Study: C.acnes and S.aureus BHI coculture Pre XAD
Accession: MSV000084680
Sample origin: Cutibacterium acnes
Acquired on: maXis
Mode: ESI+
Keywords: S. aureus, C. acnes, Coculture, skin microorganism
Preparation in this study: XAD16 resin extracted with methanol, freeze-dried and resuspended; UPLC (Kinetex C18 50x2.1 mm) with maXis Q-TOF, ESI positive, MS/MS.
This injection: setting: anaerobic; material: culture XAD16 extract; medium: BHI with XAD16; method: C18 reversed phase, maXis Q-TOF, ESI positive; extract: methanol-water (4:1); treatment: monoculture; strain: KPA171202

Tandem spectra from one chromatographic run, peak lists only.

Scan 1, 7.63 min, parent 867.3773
m/z:
116.0707, 119.0878, 140.0558, 183.1511, 195.0801, 203.1082, 229.1536, 244.1328, 245.1132, 302.1649, 315.1327, 326.2067, 345.1864, 397.1735, 435.2259, 437.1904, 438.1920, 453.1667, 454.1715, 455.1707, 455.2483, 849.2952
Rel. Int.:
9, 5, 5, 10, 7, 8, 12, 10, 12, 9, 9, 6, 5, 5, 6, 43, 26, 100, 33, 10, 9, 5

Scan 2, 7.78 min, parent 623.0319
m/z:
125.9922, 289.9434, 290.9301, 291.9410, 331.9537, 333.9473, 351.9618, 353.9532, 373.9640, 393.9710, 413.9771, 415.9723, 455.9861, 457.9799, 475.9909, 477.9890, 478.9897, 540.0052, 541.0076, 558.0152, 559.0215, 623.0306
Rel. Int.:
6, 8, 5, 4, 13, 5, 10, 6, 5, 21, 18, 17, 19, 7, 20, 38, 5, 100, 12, 33, 4, 93

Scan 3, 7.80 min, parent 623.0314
m/z:
269.9374, 287.9485, 289.9441, 290.9281, 291.9391, 331.9538, 333.9472, 351.9630, 373.9639, 393.9695, 395.9651, 413.9779, 415.9734, 455.9861, 457.9836, 475.9937, 477.9899, 478.9866, 540.0057, 541.0084, 558.0156, 623.0325
Rel. Int.:
4, 5, 7, 5, 5, 14, 4, 7, 4, 24, 4, 13, 16, 20, 8, 24, 40, 5, 100, 12, 32, 97

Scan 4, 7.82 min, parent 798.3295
m/z:
182.1058, 225.1284, 229.1541, 230.1107, 290.1558, 324.1479, 344.1747, 345.1663, 372.1519, 459.1867, 460.1926, 483.1836, 487.1813, 528.2000, 530.2452, 556.1949, 557.1953, 574.2100, 711.3145, 780.3070, 796.3245, 798.3335
Rel. Int.:
3, 4, 4, 11, 5, 3, 3, 3, 6, 25, 5, 3, 3, 4, 4, 7, 5, 14, 5, 4, 3, 100

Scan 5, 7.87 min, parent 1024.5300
m/z:
229.1542, 244.1311, 245.1119, 295.1624, 342.1780, 355.1603, 356.1434, 373.1727, 374.1759, 392.2204, 393.2196, 455.2639, 511.2864, 539.2879, 540.2906, 583.3248, 584.3243, 652.3723, 653.3743, 780.4427, 781.4388, 827.4355
Rel. Int.:
9, 11, 68, 66, 14, 15, 9, 19, 13, 76, 13, 16, 22, 100, 14, 51, 26, 61, 21, 20, 9, 14

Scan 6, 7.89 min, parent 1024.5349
m/z:
245.1125, 295.1674, 296.1656, 314.1848, 355.1619, 356.1440, 373.1698, 392.2176, 393.2197, 455.2611, 456.2749, 486.2702, 511.2928, 512.2937, 539.2844, 540.2902, 583.3215, 584.3220, 652.3690, 653.3737, 780.4252, 781.4429
Rel. Int.:
96, 79, 20, 16, 28, 13, 24, 100, 27, 26, 11, 11, 39, 13, 93, 45, 75, 20, 59, 38, 20, 10

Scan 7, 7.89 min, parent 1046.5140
m/z:
126.0940, 211.1436, 229.1520, 242.1517, 244.1292, 245.1158, 337.1065, 341.1836, 342.1815, 344.1866, 370.2507, 373.1209, 375.1240, 433.2172, 472.2981, 508.2407, 541.2948, 583.3158, 729.3589, 897.6998, 989.8630, 1046.5118
Rel. Int.:
3, 6, 3, 4, 4, 10, 4, 3, 4, 3, 5, 3, 4, 3, 5, 3, 7, 5, 3, 3, 3, 100

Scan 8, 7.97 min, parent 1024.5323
m/z:
245.1132, 295.1655, 296.1694, 314.1855, 355.1619, 356.1541, 373.1733, 392.2171, 393.2214, 455.2655, 511.2881, 512.2942, 539.2849, 540.2864, 583.3219, 584.3279, 652.3707, 653.3733, 654.3699, 780.4253, 781.4350, 827.4308
Rel. Int.:
58, 91, 23, 14, 17, 10, 22, 92, 27, 16, 38, 16, 100, 33, 49, 22, 64, 22, 10, 16, 13, 13

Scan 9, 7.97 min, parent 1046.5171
m/z:
209.0944, 229.1672, 245.1171, 344.1815, 375.1722, 383.2343, 392.2146, 439.2930, 453.2281, 533.2725, 539.2759, 553.2246, 576.1392, 581.1926, 583.3118, 636.2067, 803.4230, 849.4150, 910.4203, 1029.5021, 1044.4056, 1046.5157
Rel. Int.:
2, 2, 6, 1, 2, 2, 2, 2, 1, 3, 2, 1, 2, 2, 3, 2, 1, 3, 2, 2, 1, 100

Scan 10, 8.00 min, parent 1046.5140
m/z:
169.1313, 222.1073, 229.0934, 231.1003, 244.1314, 245.1165, 344.1710, 351.1943, 383.2334, 392.2166, 436.0790, 530.2523, 536.2029, 583.3272, 608.0786, 610.3549, 768.3558, 769.0171, 798.3477, 827.4345, 917.4679, 1046.5199
Rel. Int.:
2, 2, 2, 2, 2, 7, 2, 2, 2, 2, 2, 2, 2, 2, 2, 2, 2, 2, 2, 3, 4, 100

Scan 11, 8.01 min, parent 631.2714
m/z:
130.0505, 145.1010, 147.0766, 183.0917, 184.0783, 187.1133, 199.1071, 229.0971, 229.1511, 230.0973, 241.0791, 244.1296, 249.1636, 250.1668, 257.0910, 258.1080, 276.1226, 328.1585, 375.1836, 571.2484, 572.2471, 631.2747
Rel. Int.:
6, 5, 5, 12, 19, 5, 6, 100, 5, 16, 9, 7, 15, 12, 5, 17, 7, 6, 6, 12, 6, 16

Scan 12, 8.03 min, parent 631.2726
m/z:
145.1010, 147.0738, 148.0816, 183.1431, 184.0758, 195.1164, 220.1505, 229.0585, 229.0977, 229.1526, 230.1008, 240.0938, 241.0821, 249.1636, 258.1064, 283.1456, 337.1070, 452.2113, 511.2280, 571.2673, 572.2531, 631.2673
Rel. Int.:
5, 9, 6, 7, 20, 6, 7, 5, 100, 19, 20, 7, 16, 12, 32, 11, 9, 7, 7, 7, 7, 17

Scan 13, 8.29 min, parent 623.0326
m/z:
274.9313, 289.9447, 290.9288, 291.9364, 329.9558, 331.9532, 333.9494, 351.9589, 373.9637, 393.9701, 413.9769, 415.9717, 455.9870, 457.9847, 475.9918, 477.9888, 478.9843, 540.0046, 541.0110, 558.0156, 559.0200, 623.0308
Rel. Int.:
4, 5, 5, 4, 4, 9, 6, 7, 4, 20, 16, 14, 22, 7, 25, 39, 4, 100, 11, 30, 4, 97

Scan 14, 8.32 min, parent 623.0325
m/z:
125.9908, 269.9354, 289.9423, 309.9538, 329.9581, 331.9537, 333.9481, 351.9610, 353.9563, 393.9709, 395.9671, 413.9782, 415.9717, 455.9865, 457.9846, 475.9937, 477.9903, 478.9806, 540.0049, 541.0076, 558.0165, 623.0316
Rel. Int.:
4, 4, 7, 4, 4, 11, 4, 9, 5, 19, 4, 14, 13, 20, 5, 24, 39, 4, 100, 14, 33, 92

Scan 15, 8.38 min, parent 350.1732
m/z:
96.0832, 101.0300, 115.0484, 124.1121, 125.1138, 136.0519, 137.0552, 138.0483, 151.1157, 168.1030, 189.0834, 190.1629, 199.1442, 203.0547, 209.0526, 218.0949, 231.0620, 233.1334, 235.1282, 236.0957, 306.1407, 331.2154
Rel. Int.:
5, 7, 5, 38, 8, 100, 9, 21, 6, 11, 8, 9, 5, 5, 6, 9, 5, 5, 7, 12, 7, 5

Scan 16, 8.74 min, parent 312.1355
m/z:
95.0541, 97.0678, 121.1015, 133.1040, 155.1529, 167.0634, 185.0705, 186.0721, 194.0715, 196.1173, 198.1086, 213.0642, 214.0722, 216.1016, 248.1172, 253.0966, 253.1264, 266.1279, 267.1296
Rel. Int.:
6, 7, 5, 6, 6, 14, 100, 11, 5, 5, 5, 21, 6, 6, 13, 6, 5, 39, 11

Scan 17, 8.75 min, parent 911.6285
m/z:
160.0807, 170.0583, 176.1259, 217.1325, 224.1618, 229.0951, 245.1079, 307.1248, 344.1795, 357.2767, 365.2370, 412.1933, 560.1506, 629.3093, 842.3139, 909.4027, 909.6135, 911.6310
Rel. Int.:
5, 3, 5, 4, 3, 4, 5, 3, 4, 4, 3, 4, 3, 3, 4, 4, 8, 100

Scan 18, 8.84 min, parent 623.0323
m/z:
269.9367, 287.9460, 289.9427, 291.9402, 329.9572, 331.9544, 351.9606, 353.9543, 373.9677, 393.9706, 395.9668, 413.9768, 415.9724, 455.9863, 457.9858, 475.9942, 477.9897, 478.9858, 540.0074, 541.0101, 558.0183, 623.0343
Rel. Int.:
5, 5, 8, 6, 5, 12, 9, 6, 5, 28, 5, 15, 16, 20, 7, 22, 41, 5, 100, 11, 35, 92

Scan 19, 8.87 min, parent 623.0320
m/z:
269.9361, 287.9483, 289.9412, 290.9328, 331.9532, 351.9599, 353.9533, 373.9621, 393.9699, 395.9631, 413.9754, 415.9702, 455.9846, 457.9807, 475.9922, 477.9877, 478.9887, 540.0055, 541.0068, 558.0146, 559.0209, 623.0302
Rel. Int.:
4, 4, 8, 4, 11, 7, 4, 5, 18, 5, 13, 12, 18, 4, 18, 36, 4, 90, 12, 29, 4, 100

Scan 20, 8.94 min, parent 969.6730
m/z:
117.0871, 177.0779, 199.1556, 229.1571, 279.1028, 353.0912, 418.1316, 419.2182, 424.2393, 457.2564, 587.5335, 969.6703
Rel. Int.:
4, 4, 4, 4, 4, 4, 3, 3, 4, 4, 5, 100

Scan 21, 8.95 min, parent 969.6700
m/z:
183.1480, 210.0649, 226.1123, 277.1515, 324.1990, 326.1836, 345.1768, 379.1694, 399.2168, 419.1412, 448.1861, 466.3387, 478.2623, 559.5189, 571.2834, 638.2463, 728.3223, 969.6602
Rel. Int.:
3, 3, 3, 5, 3, 3, 4, 4, 3, 3, 3, 3, 3, 3, 3, 3, 3, 100

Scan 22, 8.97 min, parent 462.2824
m/z:
155.0869, 156.0750, 165.0867, 172.0742, 174.9740, 181.1244, 209.1330, 226.1472, 227.0266, 248.2207, 255.1485, 275.2123, 342.2462, 344.0038, 350.1588, 378.1910, 401.1779, 402.2639, 402.2945, 418.1888, 420.1795, 462.2849
Rel. Int.:
28, 28, 33, 27, 34, 85, 29, 58, 35, 29, 65, 30, 47, 26, 56, 28, 28, 52, 33, 81, 35, 100

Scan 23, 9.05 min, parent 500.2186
m/z:
129.1073, 132.1015, 136.0592, 165.0717, 166.0762, 175.1168, 176.0629, 191.1026, 205.1351, 227.1084, 229.1593, 247.0201, 259.1449, 261.0707, 284.0923, 334.2184, 360.2207, 369.1248, 370.1324, 371.1369, 403.3142, 461.2763
Rel. Int.:
4, 5, 8, 4, 12, 3, 3, 3, 4, 4, 4, 4, 3, 4, 3, 3, 3, 100, 13, 4, 4, 6

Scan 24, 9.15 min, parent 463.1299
m/z:
149.0432, 167.0544, 207.0308, 211.0301, 219.1236, 223.0619, 224.0649, 225.0425, 226.0440, 227.0365, 229.0179, 281.0507, 283.0359, 284.0314, 285.0093, 286.0047, 297.0846, 299.0595, 300.0610, 301.0623, 303.0199, 342.9966
Rel. Int.:
6, 9, 9, 5, 4, 46, 14, 100, 17, 11, 4, 15, 7, 6, 9, 4, 7, 83, 19, 13, 5, 4

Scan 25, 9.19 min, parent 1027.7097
m/z:
175.1327, 233.1731, 244.1371, 291.9911, 316.9994, 425.0873, 486.2638, 511.2410, 583.3220, 781.4584, 827.4224, 876.3436, 1024.7440, 1027.7151
Rel. Int.:
3, 3, 3, 3, 4, 3, 3, 3, 3, 5, 8, 3, 3, 100

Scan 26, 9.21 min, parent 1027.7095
m/z:
99.0837, 116.0726, 167.1124, 175.1388, 188.0798, 197.1278, 583.3264, 584.3170, 754.3029, 1025.5479, 1027.7070
Rel. Int.:
3, 3, 3, 6, 3, 3, 3, 3, 3, 5, 100

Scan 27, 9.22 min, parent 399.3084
m/z:
98.9887, 105.0355, 110.1034, 118.0864, 123.1257, 173.0334, 178.0479, 208.1512, 209.1189, 213.0544, 242.0853, 269.1152, 275.1403, 291.1717, 336.2214, 361.1277, 380.1610, 383.1376, 397.2414, 397.2944, 399.3062
Rel. Int.:
4, 13, 4, 4, 4, 4, 4, 5, 4, 5, 4, 5, 4, 10, 6, 4, 4, 4, 5, 5, 100

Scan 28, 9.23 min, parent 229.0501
m/z:
95.0867, 107.0594, 116.0721, 123.0835, 124.0860, 136.0957, 144.1355, 148.0871, 149.0794, 155.0579, 168.0648, 172.0916, 183.0894, 184.0952, 186.1338, 188.0738
Rel. Int.:
7, 14, 6, 5, 13, 6, 8, 13, 17, 9, 7, 6, 100, 19, 5, 7

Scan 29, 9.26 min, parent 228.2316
m/z:
95.0859, 100.0777, 103.0934, 107.0577, 134.0768, 144.1367, 146.0630, 148.0903, 149.0021, 149.0804, 155.0591, 164.0397, 172.0814, 172.1001, 181.0704, 183.0920, 184.0925, 188.0745, 189.1140, 212.1052, 213.1065, 228.2319
Rel. Int.:
5, 5, 4, 7, 4, 5, 7, 11, 4, 6, 9, 5, 7, 6, 4, 56, 15, 7, 6, 6, 5, 100

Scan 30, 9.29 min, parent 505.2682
m/z:
123.1174, 124.1133, 125.0977, 136.0526, 137.0557, 138.0497, 162.0670, 218.1325
Rel. Int.:
4, 16, 2, 100, 5, 29, 7, 5

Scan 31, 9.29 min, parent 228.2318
m/z:
107.0595, 111.0392, 116.1124, 122.0859, 124.0861, 128.0753, 130.1246, 147.0625, 148.0871, 149.0883, 155.0647, 164.0323, 181.0743, 183.0906, 184.2033, 188.0884, 189.1158, 226.1647, 228.2316
Rel. Int.:
12, 5, 6, 6, 13, 6, 8, 6, 19, 6, 6, 6, 6, 100, 11, 8, 7, 5, 47

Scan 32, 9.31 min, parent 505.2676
m/z:
107.0875, 123.1145, 124.1120, 125.1179, 132.1014, 136.0522, 137.0540, 138.0476, 140.1436, 162.0676, 276.1645, 336.1827, 485.3154, 505.2634
Rel. Int.:
2, 6, 19, 4, 2, 100, 3, 15, 2, 7, 2, 3, 2, 7

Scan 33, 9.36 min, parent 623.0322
m/z:
269.9378, 287.9474, 289.9437, 291.9383, 329.9599, 331.9548, 333.9497, 351.9595, 391.9751, 393.9714, 413.9772, 415.9725, 455.9883, 457.9837, 475.9930, 477.9893, 478.9901, 540.0060, 541.0077, 558.0157, 559.0188, 623.0319
Rel. Int.:
4, 5, 6, 5, 4, 13, 4, 8, 4, 18, 14, 15, 20, 6, 22, 37, 4, 100, 11, 30, 4, 93

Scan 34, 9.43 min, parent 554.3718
m/z:
117.0928, 133.0634, 175.1322, 245.1115, 313.1497, 313.2010, 331.2092, 351.1914, 371.2276, 372.2449, 389.2544, 390.2501, 447.2878, 483.2542, 497.2961, 505.3370, 511.2530, 550.6234, 551.2973, 551.3400, 551.6348, 554.3714
Rel. Int.:
10, 7, 14, 5, 5, 6, 11, 8, 5, 4, 11, 4, 11, 5, 5, 11, 5, 5, 5, 5, 9, 100

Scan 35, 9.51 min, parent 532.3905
m/z:
96.0899, 97.0607, 109.1036, 117.0897, 119.0873, 132.1011, 153.0708, 175.1332, 176.0632, 215.1435, 229.1494, 240.1362, 248.0908, 248.9875, 279.1277, 392.2109, 393.2220, 421.1736, 461.2683, 475.2635, 489.2657, 532.3882
Rel. Int.:
12, 11, 11, 13, 41, 14, 11, 21, 14, 14, 22, 12, 15, 14, 19, 21, 17, 27, 17, 11, 79, 100

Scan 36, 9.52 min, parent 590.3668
m/z:
223.0969, 234.1510, 244.1319, 261.1234, 262.1435, 280.1529, 298.1615, 310.3104, 354.2346, 358.1976, 418.2240, 427.2528, 428.2552, 429.2471, 470.3154, 530.3405, 531.3474, 587.5468, 588.3530, 588.4482, 588.5502, 590.3677
Rel. Int.:
8, 12, 11, 9, 17, 34, 8, 27, 10, 13, 22, 13, 9, 9, 13, 40, 12, 67, 8, 11, 46, 100

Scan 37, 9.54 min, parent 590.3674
m/z:
213.0094, 216.1084, 216.1370, 217.1206, 234.1482, 262.1437, 280.1534, 281.1597, 305.1765, 309.3280, 310.3087, 323.1549, 358.1943, 418.2187, 470.3259, 529.3352, 530.3365, 531.3526, 587.5470, 588.3748, 588.5504, 590.3635
Rel. Int.:
13, 14, 36, 16, 32, 23, 33, 15, 11, 10, 36, 11, 22, 24, 11, 11, 62, 16, 55, 19, 75, 100

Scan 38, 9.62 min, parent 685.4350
m/z:
120.0795, 123.0756, 149.9823, 207.1275, 229.1158, 243.1387, 252.2430, 283.1237, 286.1755, 305.0793, 308.2113, 329.1262, 351.1946, 355.1355, 358.1644, 435.2852, 436.1370, 495.2960, 553.3129, 607.4385, 639.2897, 685.4336
Rel. Int.:
2, 3, 2, 4, 2, 3, 3, 3, 2, 2, 2, 3, 2, 2, 2, 3, 2, 3, 3, 3, 2, 100

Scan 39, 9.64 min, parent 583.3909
m/z:
175.1357, 233.1749, 269.1533, 310.3151, 312.1811, 313.1982, 325.2145, 331.2133, 335.1929, 389.2500, 390.2566, 409.2707, 421.2539, 427.2507, 447.2927, 487.3274, 497.3504, 505.3378, 521.3934, 545.3520, 558.0148, 583.3934
Rel. Int.:
26, 8, 8, 6, 8, 6, 13, 9, 6, 22, 6, 13, 17, 14, 10, 7, 8, 14, 7, 7, 51, 100

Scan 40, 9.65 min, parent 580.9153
m/z:
115.0777, 117.0921, 175.1331, 233.1788, 255.1605, 299.0696, 307.2040, 313.2000, 325.2106, 335.1997, 360.0352, 367.2263, 389.2414, 409.2634, 415.0403, 429.2812, 447.2975, 448.2930, 497.3517, 505.3373, 577.4250, 579.3420
Rel. Int.:
43, 78, 81, 100, 34, 37, 37, 37, 41, 77, 27, 42, 43, 27, 26, 31, 72, 41, 41, 34, 39, 32

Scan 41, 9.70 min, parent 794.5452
m/z:
132.1030, 136.0598, 225.0627, 309.1332, 344.1870, 439.2036, 440.2021, 495.2658, 496.2713, 497.2800, 551.3293, 552.3325, 553.3377, 607.3925, 608.3923, 609.3987, 663.4552, 664.4541, 665.4539, 734.4281, 753.3553, 794.5535
Rel. Int.:
26, 5, 4, 4, 3, 8, 5, 98, 25, 6, 100, 35, 7, 92, 50, 13, 81, 41, 7, 3, 3, 4

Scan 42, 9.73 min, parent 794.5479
m/z:
127.0830, 129.1006, 132.1023, 136.0586, 439.2025, 440.2084, 495.2648, 496.2668, 497.2731, 551.3263, 552.3335, 553.3246, 607.3917, 608.3939, 609.3991, 663.4511, 664.4578, 665.4588
Rel. Int.:
2, 2, 22, 2, 11, 2, 69, 24, 7, 100, 39, 9, 87, 45, 9, 79, 31, 6

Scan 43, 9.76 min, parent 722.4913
m/z:
383.1393, 439.2007, 440.2027, 495.2661, 496.2685, 497.2740, 551.3279, 552.3301, 553.3361, 607.3889, 608.3939, 609.3993, 663.4525, 664.4540, 665.4636, 685.4346, 686.4345
Rel. Int.:
2, 14, 4, 87, 26, 5, 88, 29, 7, 67, 26, 6, 32, 15, 4, 100, 5

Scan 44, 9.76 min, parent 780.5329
m/z:
116.0729, 117.0978, 118.0867, 120.1043, 122.0967, 439.2034, 440.2113, 495.2666, 496.2691, 497.2759, 551.3287, 552.3341, 553.3307, 607.3896, 608.3959, 609.3917, 663.4534, 664.4553, 665.4592
Rel. Int.:
4, 3, 22, 4, 5, 11, 3, 75, 27, 3, 100, 26, 3, 84, 33, 5, 58, 18, 5

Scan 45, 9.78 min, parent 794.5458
m/z:
132.1022, 439.2021, 440.2081, 495.2668, 496.2693, 497.2701, 551.3285, 552.3325, 553.3318, 607.3889, 608.3945, 609.4002, 663.4534, 664.4561, 665.4655
Rel. Int.:
21, 10, 3, 67, 23, 5, 98, 35, 7, 100, 44, 7, 63, 32, 7

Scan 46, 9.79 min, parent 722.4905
m/z:
383.1395, 439.2049, 440.2051, 495.2657, 496.2696, 497.2709, 551.3282, 552.3321, 553.3366, 607.3923, 608.3945, 609.3982, 663.4552, 664.4573, 665.4609, 685.4363, 686.4407
Rel. Int.:
3, 18, 4, 91, 26, 5, 96, 34, 4, 77, 29, 5, 36, 16, 3, 100, 5

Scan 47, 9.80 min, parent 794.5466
m/z:
132.1016, 136.0618, 439.2040, 440.2057, 495.2650, 496.2694, 497.2666, 551.3282, 552.3302, 553.3309, 607.3908, 608.3924, 609.3983, 663.4525, 664.4558, 665.4577
Rel. Int.:
17, 2, 8, 4, 69, 23, 4, 100, 33, 5, 94, 41, 9, 61, 29, 5

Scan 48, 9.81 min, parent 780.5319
m/z:
115.0863, 116.0703, 118.0864, 120.1005, 122.0974, 124.0873, 439.2045, 440.2053, 495.2657, 496.2698, 497.2770, 551.3273, 552.3299, 553.3367, 607.3874, 608.3918, 609.3980, 610.3893, 663.4509, 664.4525, 665.4620
Rel. Int.:
2, 5, 13, 3, 3, 2, 13, 5, 75, 26, 6, 100, 40, 9, 92, 42, 5, 2, 68, 37, 8

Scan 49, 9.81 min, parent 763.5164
m/z:
98.0704, 101.0718, 102.0931, 102.1300, 103.0962, 103.1206, 104.0682, 111.0803, 184.0759, 296.1205, 327.2893, 439.2022, 495.2579, 496.2673, 497.2701, 551.3257, 552.3290, 607.3904, 608.3976, 663.4571, 664.4324, 664.4570
Rel. Int.:
8, 100, 34, 8, 6, 5, 3, 3, 4, 4, 4, 5, 13, 11, 3, 24, 8, 32, 10, 10, 4, 4

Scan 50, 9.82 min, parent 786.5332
m/z:
105.0711, 122.0969, 123.0928, 124.0870, 125.0827, 126.0852, 439.2087, 495.2659, 496.2726, 551.3287, 552.3312, 553.3331, 607.3899, 608.3967, 609.3969, 663.4564, 664.4633, 665.4659
Rel. Int.:
5, 4, 3, 100, 33, 2, 4, 17, 7, 22, 12, 5, 18, 6, 3, 8, 5, 4

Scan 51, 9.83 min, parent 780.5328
m/z:
100.0787, 116.0714, 118.0857, 118.1200, 120.1043, 439.2013, 440.2086, 495.2651, 496.2679, 497.2742, 551.3272, 552.3292, 553.3406, 607.3886, 608.3918, 609.4010, 663.4565, 664.4578, 665.4553
Rel. Int.:
2, 7, 10, 3, 4, 9, 4, 76, 26, 4, 100, 39, 8, 89, 34, 8, 65, 23, 7

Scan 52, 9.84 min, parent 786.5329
m/z:
123.0927, 124.0396, 124.0872, 125.0830, 126.0705, 126.0881, 128.0732, 439.1962, 495.2645, 496.2651, 497.2766, 551.3274, 552.3329, 553.3381, 607.3896, 608.3971, 609.3998, 663.4530, 664.4579
Rel. Int.:
5, 3, 100, 32, 3, 2, 2, 3, 13, 8, 3, 19, 7, 2, 14, 8, 2, 10, 7

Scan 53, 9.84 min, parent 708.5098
m/z:
147.0569, 203.1062, 213.1576, 215.1418, 244.1304, 259.1656, 353.2429, 384.1509, 439.1967, 440.2052, 465.2556, 495.2659, 496.2682, 497.2826, 551.3234, 552.3343, 554.3320, 607.3898, 608.3884, 609.4007, 663.4441, 664.4502
Rel. Int.:
4, 4, 5, 4, 20, 6, 4, 4, 19, 7, 5, 90, 44, 5, 100, 33, 5, 71, 43, 11, 36, 29

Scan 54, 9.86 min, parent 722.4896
m/z:
383.1398, 439.2014, 440.2059, 495.2640, 496.2676, 497.2719, 551.3263, 552.3304, 553.3331, 607.3895, 608.3914, 609.3964, 663.4523, 664.4547, 665.4595, 685.4334, 686.4368
Rel. Int.:
2, 17, 4, 93, 27, 4, 100, 35, 6, 81, 32, 6, 40, 18, 4, 82, 4

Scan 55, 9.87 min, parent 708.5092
m/z:
244.1266, 245.1375, 317.1364, 363.1741, 366.1982, 383.1221, 393.1547, 439.2013, 440.2024, 495.2649, 496.2667, 497.2663, 551.3240, 552.3314, 553.3342, 607.3922, 608.3893, 609.3765, 663.4545, 664.4565, 665.4616, 708.5073
Rel. Int.:
24, 5, 5, 4, 4, 5, 4, 23, 5, 92, 29, 5, 100, 33, 10, 75, 29, 6, 43, 20, 8, 8

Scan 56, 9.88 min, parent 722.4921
m/z:
383.1391, 439.2029, 440.2062, 495.2645, 496.2681, 497.2715, 551.3262, 552.3299, 553.3342, 607.3871, 608.3915, 609.3926, 663.4484, 664.4508, 665.4532, 685.4320, 686.4333
Rel. Int.:
3, 17, 5, 94, 30, 5, 100, 33, 6, 80, 31, 7, 38, 17, 3, 75, 4

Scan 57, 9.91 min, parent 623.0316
m/z:
289.9437, 290.9274, 291.9385, 331.9541, 333.9481, 351.9604, 353.9556, 373.9664, 393.9705, 395.9659, 413.9773, 415.9698, 455.9883, 457.9854, 475.9933, 477.9896, 478.9865, 540.0064, 541.0090, 558.0167, 559.0175, 623.0318
Rel. Int.:
8, 5, 5, 11, 4, 10, 5, 4, 25, 4, 14, 14, 20, 7, 21, 40, 5, 100, 13, 35, 4, 96

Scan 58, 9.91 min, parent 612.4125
m/z:
107.0640, 117.0894, 175.1336, 186.1222, 197.1121, 233.1733, 234.1700, 261.0525, 291.2236, 308.1502, 313.1999, 314.1995, 389.2504, 447.2904, 503.3188, 505.3437, 506.3375, 561.3641, 563.3709, 564.3790, 610.3503, 612.4200
Rel. Int.:
5, 27, 19, 9, 7, 9, 5, 5, 11, 11, 11, 6, 23, 23, 6, 12, 13, 5, 7, 8, 5, 100

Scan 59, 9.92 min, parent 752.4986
m/z:
109.1018, 229.1467, 360.1938, 383.1377, 439.2022, 440.2117, 441.2140, 495.2645, 496.2700, 497.2701, 551.3273, 552.3293, 553.3416, 607.3902, 608.3961, 609.3916, 663.4521, 664.4537, 665.4590, 685.4294, 686.4369, 749.5299
Rel. Int.:
3, 2, 3, 5, 14, 3, 2, 70, 35, 6, 84, 40, 8, 100, 37, 8, 59, 16, 5, 16, 10, 3

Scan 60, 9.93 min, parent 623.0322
m/z:
269.9360, 287.9464, 289.9428, 291.9371, 329.9551, 331.9523, 351.9568, 353.9531, 373.9630, 393.9680, 413.9754, 415.9709, 455.9856, 457.9813, 475.9924, 477.9881, 478.9865, 540.0048, 541.0076, 558.0145, 559.0158, 623.0294
Rel. Int.:
4, 4, 6, 4, 4, 11, 9, 4, 4, 24, 15, 14, 19, 6, 22, 41, 5, 100, 11, 33, 5, 97

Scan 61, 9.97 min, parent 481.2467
m/z:
140.0671, 146.0575, 195.1009, 209.0412, 222.1036, 263.0968, 271.1296, 275.0774, 276.0927, 299.0659, 311.0838, 336.1522, 336.1885, 377.1606, 425.1847, 426.1673, 434.1993, 435.1976, 437.2793, 479.2523, 481.2471
Rel. Int.:
2, 3, 5, 3, 4, 3, 3, 4, 8, 3, 3, 3, 2, 2, 11, 3, 5, 3, 3, 4, 100

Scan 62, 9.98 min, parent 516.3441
m/z:
100.0652, 118.0845, 157.1191, 175.1255, 199.1156, 213.0729, 214.0896, 239.0997, 255.1532, 331.2071, 347.1418, 348.1290, 371.2362, 393.1738, 403.2023, 404.2069, 429.2735, 441.8117, 459.2637, 460.2688, 487.3241, 516.3438
Rel. Int.:
5, 5, 27, 5, 6, 10, 5, 6, 11, 6, 30, 6, 12, 6, 100, 25, 10, 6, 45, 16, 9, 87

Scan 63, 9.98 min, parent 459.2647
m/z:
143.0861, 146.0970, 147.0468, 151.1541, 186.1058, 195.1187, 215.0148, 291.0780, 292.0803, 293.0853, 313.1206, 347.1398, 348.1512, 403.2029, 404.2067, 457.3518
Rel. Int.:
6, 5, 8, 6, 5, 7, 5, 100, 31, 5, 6, 75, 22, 81, 23, 43
